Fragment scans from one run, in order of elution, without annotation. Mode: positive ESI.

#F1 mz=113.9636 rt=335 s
mz,intensity
90.9493,11
103.9536,7
113.9628,100

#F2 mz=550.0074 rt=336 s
mz,intensity
115.9561,39
133.9698,34
323.8679,29
340.8213,34
431.1388,33
477.8936,35
494.4976,33
504.8927,30
508.4864,35
526.9944,100
527.4902,37
527.9885,90
538.5022,81
550.0124,61

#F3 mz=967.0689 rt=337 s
mz,intensity
145.0873,6
263.0824,6
339.9468,6
405.1262,6
515.1121,6
644.9299,5
677.9766,16
781.9775,5
789.9879,11
895.3812,5
922.0052,100
923.0068,37
923.1030,5
924.0138,6

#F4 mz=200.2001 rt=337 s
mz,intensity
103.0944,3
116.1106,4
116.9764,4
128.9530,4
158.0056,21
159.9692,6
175.9846,6
176.0131,6
177.9882,6
181.9808,3
182.1271,4
182.9571,4
184.0944,9
200.2001,100

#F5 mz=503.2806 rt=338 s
mz,intensity
75.0386,31
151.0315,28
163.0703,31
177.0846,100
207.1007,68
223.1302,60
227.9906,29
239.1245,50
253.1399,44
255.9441,28
283.1578,68
334.9328,31
397.3246,26
482.2063,26

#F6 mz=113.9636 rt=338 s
mz,intensity
113.9624,100
114.0913,67
114.1169,11

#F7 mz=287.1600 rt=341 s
mz,intensity
85.1016,82
97.0897,68
105.0017,85
127.1199,83
190.0208,73
193.1172,67
209.1233,82
209.1871,60
227.0177,61
227.2018,81
246.8604,61
247.1326,100
251.2025,61
265.0778,65

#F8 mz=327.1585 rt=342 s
mz,intensity
95.0876,68
103.0204,39
153.0887,50
215.9052,53
246.8562,59
251.2335,52
258.0370,50
264.8717,42
266.8573,50
267.2666,53
285.2856,44
310.2997,46
325.1696,50
325.2566,100

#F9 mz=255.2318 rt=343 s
mz,intensity
85.0945,28
125.0932,25
135.1069,26
136.1816,17
138.1423,26
157.1225,26
164.1429,33
179.1642,30
182.0531,26
182.1600,26
191.0874,100
192.0810,19
219.2120,26

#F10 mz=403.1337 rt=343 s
mz,intensity
113.9645,41
131.9724,25
193.9221,24
211.9298,100
229.9429,18
241.1206,22
259.1368,22
277.1461,17
357.1057,38
362.1148,46
375.1170,30
380.1214,58
398.1230,37
403.1395,18

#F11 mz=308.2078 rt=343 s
mz,intensity
81.0711,21
97.0986,27
106.0390,25
117.0530,74
117.0827,25
122.0950,23
139.9631,21
170.0798,21
179.0532,100
181.1600,25
221.0988,21
245.8497,23
269.2778,40
278.2378,25

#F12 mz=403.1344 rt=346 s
mz,intensity
113.9644,100
167.0175,31
211.9325,64
213.9245,33
229.9472,41
241.1229,81
257.1179,34
259.1360,72
300.1628,67
323.1808,31
339.0940,32
362.1123,36
375.1060,44
380.1121,96

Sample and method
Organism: Homo sapiens
Instrument: maXis
Study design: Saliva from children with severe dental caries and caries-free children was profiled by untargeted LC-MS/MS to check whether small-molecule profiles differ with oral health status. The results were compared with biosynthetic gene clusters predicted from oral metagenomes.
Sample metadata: method: C18 reverse phase, ESI positive, maXis; clinical group: severe dental caries; material: saliva; dentition stage: Mixed; extract: methanol-water (4:1)
Dataset: Children Saliva
MassIVE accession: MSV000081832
